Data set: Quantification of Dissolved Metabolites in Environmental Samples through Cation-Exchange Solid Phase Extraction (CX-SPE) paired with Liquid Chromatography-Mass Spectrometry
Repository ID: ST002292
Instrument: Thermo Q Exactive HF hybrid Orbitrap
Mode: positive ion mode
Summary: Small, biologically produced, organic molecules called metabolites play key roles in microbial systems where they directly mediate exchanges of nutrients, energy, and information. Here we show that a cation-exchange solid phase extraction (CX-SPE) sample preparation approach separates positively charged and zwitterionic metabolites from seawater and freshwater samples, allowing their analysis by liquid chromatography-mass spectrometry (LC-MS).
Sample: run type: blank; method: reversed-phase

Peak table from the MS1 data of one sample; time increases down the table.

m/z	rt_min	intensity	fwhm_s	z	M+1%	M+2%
102.028	7.81	1.0e5	6	-	-	-
193.564	7.82	2.9e5	3	-	-	-
278.011	7.82	1.6e5	10	-	-	-
181.159	7.82	8.6e4	3	-	-	-
219.138	7.82	3.6e5	3	1	14	-
270.152	7.82	1.5e5	3	-	-	-
199.169	7.82	1.4e5	3	-	-	-
242.121	7.82	1.2e5	3	-	-	-
185.115	7.82	6.4e4	73	-	-	-
102.041	7.83	8.5e4	1	-	-	-
131.974	7.83	7.6e4	35	-	-	-
320.165	7.83	7.0e4	10	-	-	-
268.064	7.84	1.4e5	14	-	-	-
181.065	7.84	9.9e4	3	-	-	-
168.010	7.84	9.5e4	329	-	-	-
478.151	7.84	6.7e4	7	-	-	-
189.091	7.85	1.3e5	3	-	-	-
416.301	7.85	7.5e4	3	-	-	-
178.991	7.85	7.1e4	187	-	-	-
158.003	7.86	3.7e5	86	-	-	-
241.050	7.87	2.4e5	3	1	20	-
300.217	7.88	1.1e5	4	-	-	-
179.037	7.88	1.1e5	66	-	-	-
272.186	7.88	2.2e5	3	1	18	-
155.994	7.88	1.3e5	282	-	-	-
208.596	7.88	8.7e4	3	-	-	-
102.092	7.89	1.6e5	6	-	-	-
102.041	7.89	1.3e5	2	-	-	-
102.028	7.89	1.1e5	3	-	-	-
262.238	7.90	9.4e4	12	-	-	-
222.565	7.90	6.5e4	2	-	-	-
283.097	7.90	2.0e5	3	1	24	-
364.191	7.90	1.3e5	6	1	27	-
153.033	7.90	9.4e4	256	-	-	-
182.009	7.91	1.2e5	3	-	-	-
172.170	7.92	3.7e5	3	1	10	-
98.513	7.92	2.5e5	160	-	-	-
193.564	7.92	3.3e5	5	2	22	-
186.185	7.92	2.3e5	3	-	-	-
129.052	7.92	7.6e4	47	-	-	-
116.002	7.93	2.2e5	106	-	-	-
282.113	7.93	1.1e5	3	-	-	-
111.537	7.93	9.5e4	98	-	-	-
180.175	7.94	7.7e4	4	-	-	-
289.249	7.94	1.7e5	5	-	-	-
182.599	7.94	7.3e4	4	-	-	-
101.980	7.94	6.5e4	9	-	-	-
266.173	7.95	2.1e5	4	1	16	-
152.995	7.95	1.7e5	348	-	-	-
198.185	7.95	1.4e5	6	-	-	-
319.139	7.95	7.8e4	3	-	-	-
102.092	7.95	1.3e5	2	-	-	-
292.223	7.95	8.5e4	4	-	-	-
331.133	7.96	1.4e5	5	1	24	-
102.041	7.96	1.2e5	3	-	-	-
231.159	7.96	3.3e5	3	1	13	-
269.147	7.96	1.8e5	3	-	-	-
247.165	7.96	1.5e5	3	-	-	-
306.026	7.96	1.3e5	8	-	-	-
176.083	7.96	1.2e5	3	-	-	-
384.181	7.96	1.0e5	5	-	-	-
197.154	7.96	7.0e4	6	-	-	-
351.159	7.97	1.1e5	3	-	-	-
213.149	7.97	9.8e4	3	-	-	-
167.143	7.97	6.2e4	3	-	-	-
196.597	7.97	1.3e5	3	-	-	-
225.544	7.97	6.4e4	2	-	-	-
255.138	7.98	9.2e4	3	-	-	-
176.014	7.98	7.5e4	47	-	-	-
220.079	7.98	6.4e4	19	-	-	-
102.092	7.99	1.4e5	2	-	-	-
190.050	8.00	2.2e5	5	1	18	-
192.565	8.00	1.7e5	5	-	-	-
268.155	8.00	1.6e5	4	-	-	-
421.049	8.00	1.6e5	8	1	31	-
245.079	8.00	4.0e5	4	1	14	-
141.051	8.00	1.4e5	116	-	-	-
102.041	8.00	1.1e5	3	-	-	-
232.191	8.00	7.3e4	10	-	-	-
129.979	8.00	6.2e4	72	-	-	-
179.107	8.01	2.5e5	4	1	12	-
220.070	8.01	8.0e4	4	-	-	-
222.091	8.01	7.2e4	3	-	-	-
423.045	8.01	6.7e4	11	-	-	-
319.133	8.02	7.6e4	7	-	-	-
102.027	8.02	1.1e5	4	-	-	-
199.169	8.03	8.5e4	3	-	-	-
467.153	8.03	7.0e4	4	-	-	-
205.123	8.03	6.1e4	13	-	-	-
215.164	8.04	1.7e5	3	-	-	-
267.102	8.04	6.7e4	4	-	-	-
177.127	8.04	6.1e4	4	-	-	-
211.054	8.04	2.2e5	3	2	23	-
187.546	8.05	7.5e4	5	-	-	-
264.106	8.06	8.6e4	3	-	-	-
111.021	8.06	3.6e5	17	-	-	-
219.048	8.06	2.5e5	4	-	-	-
225.091	8.06	1.4e5	9	1	22	-
182.552	8.06	6.1e4	3	-	-	-
239.107	8.07	7.8e4	3	-	-	-
252.244	8.07	1.7e5	11	1	16	-
331.191	8.07	1.0e5	4	-	-	-
478.151	8.07	1.0e5	4	1	34	-
94.546	8.08	1.3e5	22	-	-	-
284.128	8.09	1.2e5	11	-	-	-
126.990	8.09	7.4e4	100	-	-	-
267.207	8.09	7.2e4	17	-	-	-
255.102	8.11	1.3e5	3	-	-	-
336.160	8.11	9.5e4	6	-	-	-
102.092	8.12	1.5e5	10	-	-	-
245.117	8.13	8.9e4	4	-	-	-
247.178	8.13	6.1e4	21	-	-	-
278.175	8.13	1.7e5	3	-	-	-
210.058	8.13	6.1e4	73	-	-	-
111.021	8.14	3.8e5	43	-	-	-
175.112	8.14	6.4e4	4	-	-	-
181.090	8.15	2.1e5	36	-	-	-
310.238	8.15	1.5e5	3	-	-	-
183.140	8.15	7.8e4	35	-	-	-
267.138	8.16	6.9e4	4	-	-	-
202.123	8.16	6.1e4	12	-	-	-
239.164	8.16	2.1e5	3	1	12	-
315.149	8.16	1.0e5	6	-	-	-
284.222	8.16	8.5e4	3	-	-	-
256.191	8.16	8.4e4	3	-	-	-
223.163	8.17	1.4e5	50	-	-	-
187.546	8.19	9.5e4	3	-	-	-
116.053	8.19	7.3e4	34	-	-	-
227.203	8.20	7.4e4	20	-	-	-
198.185	8.20	6.8e4	3	-	-	-
101.980	8.20	6.5e4	1	-	-	-
221.084	8.21	4.5e5	3	2	28	-
200.570	8.21	4.4e5	3	2	30	-
94.546	8.21	1.3e5	11	-	-	-
297.112	8.21	6.4e4	4	-	-	-
292.133	8.21	7.2e4	3	-	-	-
201.091	8.22	1.2e5	6	-	-	-
98.995	8.23	1.3e5	240	-	-	-
199.169	8.23	8.2e4	3	-	-	-
181.159	8.23	6.6e4	3	-	-	-
195.994	8.24	9.3e4	168	-	-	-
102.092	8.25	1.6e5	4	-	-	-
448.249	8.26	9.1e4	4	1	26	-
319.133	8.28	3.6e5	4	1	27	-
371.233	8.28	1.0e5	4	-	-	-
470.233	8.28	7.3e4	6	-	-	-
257.168	8.29	1.3e5	14	-	-	-
277.180	8.29	7.0e4	5	-	-	-
255.102	8.30	2.4e5	3	1	21	-
237.091	8.30	1.9e5	3	1	21	-
421.048	8.30	9.3e4	4	-	-	-
189.091	8.30	1.6e5	3	-	-	-
102.027	8.31	1.3e5	6	-	-	-
167.999	8.33	9.9e4	193	-	-	-
320.165	8.33	7.1e4	11	-	-	-
350.175	8.34	1.0e5	4	-	-	-
341.244	8.35	7.9e4	10	-	-	-
275.164	8.36	1.9e5	6	-	-	-
342.134	8.36	6.3e4	6	-	-	-
392.134	8.36	2.4e5	6	-	-	-
420.165	8.36	1.2e5	6	-	-	-
397.090	8.36	1.0e5	6	-	-	-
412.067	8.36	8.5e4	6	-	-	-
270.113	8.36	8.3e4	3	-	-	-
460.195	8.37	1.1e5	11	-	-	-
188.563	8.38	4.8e5	7	-	-	-
94.546	8.38	1.3e5	5	-	-	-
280.137	8.38	9.2e4	3	-	-	-
221.085	8.38	8.8e4	3	-	-	-
299.143	8.38	7.3e4	3	-	-	-
261.092	8.38	6.4e4	3	-	-	-
119.090	8.38	6.1e4	194	-	-	-
256.137	8.39	3.3e5	3	1	17	-
314.139	8.39	6.6e4	6	-	-	-
102.092	8.39	1.6e5	12	-	-	-
247.133	8.40	9.0e4	3	-	-	-
152.036	8.41	8.7e4	151	-	-	-
273.254	8.42	3.0e5	8	-	-	-
315.159	8.42	7.0e4	4	-	-	-
211.169	8.42	1.1e5	10	-	-	-
106.029	8.42	1.0e5	226	-	-	-
175.148	8.42	7.8e4	8	-	-	-
267.102	8.43	9.8e4	5	-	-	-
252.244	8.44	1.5e5	10	1	17	-
250.178	8.44	3.3e5	10	-	-	-
269.117	8.44	1.5e5	3	-	-	-
223.112	8.44	1.1e5	3	-	-	-
193.159	8.44	9.6e4	8	-	-	-
442.202	8.44	7.1e4	5	-	-	-
251.107	8.45	2.1e5	3	1	20	-
95.086	8.45	6.7e4	15	-	-	-
188.564	8.46	4.3e5	12	-	-	-
354.170	8.46	6.7e4	5	-	-	-
211.076	8.47	1.5e5	3	-	-	-
285.112	8.47	8.1e4	7	-	-	-
333.206	8.47	6.7e4	4	-	-	-
319.133	8.48	1.3e5	6	1	26	-
470.233	8.48	8.1e4	6	1	40	-
331.133	8.50	1.3e5	4	1	21	-
412.176	8.50	7.4e4	3	-	-	-
169.009	8.51	8.8e4	320	-	-	-
95.050	8.53	4.1e5	10	-	-	-
199.988	8.53	2.1e5	38	-	-	-
191.107	8.54	1.6e5	7	-	-	-
102.027	8.54	1.0e5	3	-	-	-
278.011	8.54	2.3e5	7	1	15	-
255.102	8.54	1.9e5	3	1	20	-
237.091	8.55	2.3e5	3	1	18	-
246.149	8.55	1.8e5	3	-	-	-
102.092	8.55	1.4e5	2	-	-	-
271.003	8.55	1.3e5	10	-	-	-
284.041	8.56	4.0e5	12	1	12	11
201.560	8.56	1.1e5	7	-	-	-
345.170	8.56	6.5e4	4	-	-	-
376.270	8.57	2.1e5	5	-	-	-
311.185	8.57	1.4e5	9	-	-	-
277.216	8.57	1.1e5	6	-	-	-
295.227	8.58	2.3e5	6	1	18	-
273.149	8.58	6.8e4	7	-	-	-
247.133	8.59	1.4e5	3	-	-	-
320.165	8.59	9.2e4	3	-	-	-
279.138	8.59	1.0e5	3	-	-	-
102.041	8.60	1.2e5	26	-	-	-
245.175	8.60	2.8e5	3	1	15	-
203.604	8.60	1.6e5	3	-	-	-
365.175	8.60	1.1e5	3	-	-	-
102.092	8.61	1.5e5	4	-	-	-
183.091	8.61	9.5e4	3	-	-	-
102.027	8.61	9.3e4	4	-	-	-
227.164	8.61	8.2e4	3	-	-	-
241.086	8.63	8.0e4	20	-	-	-
269.154	8.63	6.4e4	3	-	-	-
478.171	8.63	1.5e5	3	1	21	-
259.133	8.63	7.4e4	15	-	-	-
335.128	8.63	7.3e4	3	-	-	-
450.140	8.64	3.1e5	3	1	29	-
455.095	8.64	9.5e4	4	1	28	-
188.563	8.65	4.8e5	9	-	-	-
201.589	8.65	9.6e4	2	-	-	-
307.911	8.65	7.9e4	194	-	-	-
223.013	8.65	6.9e4	6	-	-	-
233.154	8.66	3.1e5	3	1	15	-
102.027	8.66	1.0e5	3	-	-	-
143.011	8.66	3.2e5	367	-	-	-
114.039	8.68	7.0e4	22	-	-	-
277.180	8.68	7.0e4	4	-	-	-
125.038	8.68	1.7e5	276	-	-	-
183.080	8.68	1.2e5	2	-	-	-
223.013	8.69	7.3e4	12	-	-	-
209.077	8.69	1.7e5	35	-	-	-
102.092	8.69	1.6e5	8	-	-	-
319.133	8.69	8.8e4	4	-	-	-
277.084	8.70	2.4e5	3	1	17	-
188.055	8.70	1.9e5	3	2	20	-
375.102	8.70	1.7e5	3	1	26	-
380.081	8.70	1.4e5	3	1	20	-
382.259	8.70	1.2e5	3	-	-	-
300.160	8.70	9.3e4	2	-	-	-
343.296	8.71	1.6e5	4	1	17	-
197.060	8.71	6.3e4	4	-	-	-
95.050	8.71	4.2e5	22	-	-	-
194.554	8.71	1.0e5	2	-	-	-
102.028	8.72	1.3e5	4	-	-	-
165.070	8.72	7.9e4	198	-	-	-
334.144	8.73	7.8e4	4	-	-	-
121.029	8.73	7.0e4	11	-	-	-
315.253	8.73	1.5e5	3	-	-	-
418.238	8.73	6.6e4	7	-	-	-
245.117	8.73	6.5e4	5	-	-	-
412.237	8.73	6.3e4	3	-	-	-
227.136	8.74	4.3e5	3	2	18	-
297.243	8.74	3.4e5	3	1	22	-
279.232	8.74	2.8e5	3	1	19	-
355.246	8.74	1.2e5	3	-	-	-
206.622	8.74	9.1e4	2	-	-	-
178.568	8.74	7.2e4	5	-	-	-
350.290	8.74	6.1e4	2	-	-	-
149.060	8.75	1.3e5	5	-	-	-
199.081	8.75	9.1e4	3	-	-	-
292.191	8.75	3.1e5	3	1	19	-
207.560	8.75	1.8e5	3	2	25	-
269.115	8.75	7.5e4	3	-	-	-
335.128	8.76	1.2e5	3	1	28	-
373.086	8.76	7.8e4	3	-	-	-
102.092	8.76	1.4e5	4	-	-	-
219.113	8.77	6.4e4	3	-	-	-
269.154	8.78	2.9e5	3	1	22	-
426.207	8.78	7.0e4	4	-	-	-
314.212	8.78	1.0e5	3	-	-	-
353.215	8.79	9.8e4	3	-	-	-
213.091	8.79	1.3e5	10	-	-	-
399.210	8.81	1.6e5	3	1	26	-
308.259	8.81	1.4e5	11	1	19	-
141.014	8.81	1.0e5	366	-	-	-
387.108	8.81	6.1e4	2	-	-	-
102.028	8.82	1.3e5	6	-	-	-
224.201	8.82	6.2e4	4	-	-	-
230.248	8.84	1.3e5	8	-	-	-
331.191	8.84	1.3e5	4	1	33	-
194.554	8.86	7.0e4	4	-	-	-
271.133	8.86	8.8e4	3	-	-	-
94.546	8.87	1.3e5	4	-	-	-
184.003	8.87	1.2e5	384	-	-	-
442.202	8.87	7.4e4	3	-	-	-
382.259	8.88	8.4e4	3	-	-	-
111.021	8.90	3.7e5	13	-	-	-
269.117	8.91	1.5e5	4	1	21	-
251.107	8.91	6.6e4	4	-	-	-
339.153	8.92	1.8e5	7	1	24	-
101.980	8.92	7.5e4	3	-	-	-
239.107	8.93	1.4e5	7	1	22	-
188.563	8.93	3.9e5	6	-	-	-
315.191	8.93	2.9e5	2	1	26	-
102.092	8.93	1.3e5	5	-	-	-
359.243	8.94	1.7e5	3	1	28	-
362.124	8.94	9.7e4	7	-	-	-
192.096	8.94	4.7e5	3	1	12	-
193.102	8.94	1.6e5	3	-	-	-
281.117	8.94	6.3e4	5	-	-	-
268.180	8.94	6.3e4	3	-	-	-
313.179	8.95	1.7e5	3	-	-	-
134.090	8.95	8.1e4	3	-	-	-
307.097	8.95	6.8e4	3	-	-	-
207.174	8.97	1.4e5	5	1	19	-
207.607	8.97	9.9e4	4	2	34	-
187.094	8.97	8.9e4	4	-	-	-
474.210	8.97	3.7e5	8	1	27	-
219.117	8.98	1.6e5	3	-	-	-
433.184	8.98	8.0e4	7	-	-	-
319.133	8.98	2.5e5	4	1	22	-
328.191	8.98	9.6e4	3	-	-	-
222.583	8.98	8.9e4	4	-	-	-
502.223	8.98	7.3e4	4	-	-	-
498.120	8.98	6.1e4	3	-	-	-
305.115	8.99	1.1e5	3	-	-	-
195.070	8.99	3.7e5	3	2	23	-
202.070	8.99	3.0e5	2	2	20	-
122.556	8.99	6.8e4	50	-	-	-
215.583	9.00	1.2e5	2	-	-	-
147.031	9.00	8.8e4	264	-	-	-
172.043	9.00	7.0e4	3	-	-	-
102.092	9.01	1.6e5	5	-	-	-
102.028	9.01	1.4e5	8	-	-	-
105.034	9.01	1.1e5	3	-	-	-
122.538	9.01	6.6e4	17	-	-	-
208.057	9.02	7.8e4	3	-	-	-
348.160	9.02	7.7e4	7	-	-	-
124.041	9.03	1.5e5	182	-	-	-
437.044	9.03	9.3e4	9	-	-	-
318.281	9.03	8.6e4	4	-	-	-
255.102	9.04	2.2e5	3	1	19	-
94.546	9.05	1.3e5	18	-	-	-
167.070	9.06	6.5e4	17	-	-	-
209.190	9.08	1.6e5	6	-	-	-
255.196	9.08	7.6e4	4	-	-	-
281.117	9.09	1.3e5	3	1	19	-
208.615	9.09	1.1e5	5	-	-	-
426.207	9.09	8.6e4	3	-	-	-
272.222	9.10	1.4e5	4	-	-	-
102.092	9.10	1.4e5	4	-	-	-
263.107	9.10	9.3e4	3	-	-	-
254.212	9.10	8.9e4	2	-	-	-
102.028	9.11	1.1e5	8	-	-	-
272.259	9.11	8.7e4	7	-	-	-
214.070	9.11	7.3e4	3	-	-	-
223.013	9.12	6.9e4	30	-	-	-
440.063	9.12	7.6e4	4	-	-	-
277.123	9.13	6.4e4	4	-	-	-
111.021	9.13	3.6e5	11	-	-	-
234.185	9.13	8.3e4	6	-	-	-
188.564	9.14	3.9e5	16	-	-	-
460.212	9.14	1.0e5	3	-	-	-
95.050	9.14	3.5e5	16	1	6	-
259.191	9.14	1.2e5	3	-	-	-
210.612	9.14	1.0e5	3	-	-	-
267.138	9.14	9.3e4	3	-	-	-
379.191	9.14	7.2e4	3	-	-	-
190.099	9.14	7.0e4	3	-	-	-
261.149	9.16	4.2e5	3	1	16	-
339.153	9.16	4.1e5	4	1	25	-
287.164	9.16	8.7e4	4	-	-	-
227.064	9.16	6.2e4	12	-	-	-
306.207	9.17	7.7e4	3	-	-	-
214.110	9.17	6.5e4	4	-	-	-
102.092	9.18	1.4e5	4	-	-	-
289.176	9.18	1.0e5	5	-	-	-
318.301	9.18	8.8e4	3	-	-	-
334.234	9.18	7.1e4	5	-	-	-
295.191	9.18	1.6e5	5	1	16	-
448.218	9.19	3.8e5	3	1	23	-
331.133	9.19	2.7e5	6	1	24	-
440.171	9.19	2.3e5	4	1	20	-
476.250	9.19	1.8e5	3	1	25	-
453.174	9.19	1.3e5	4	1	16	-
192.062	9.19	1.9e5	406	-	-	-
431.192	9.19	1.5e5	3	1	27	-
259.165	9.19	6.7e4	4	-	-	-
140.015	9.20	9.9e4	320	-	-	-
102.092	9.22	1.4e5	5	-	-	-
253.086	9.22	7.1e4	4	-	-	-
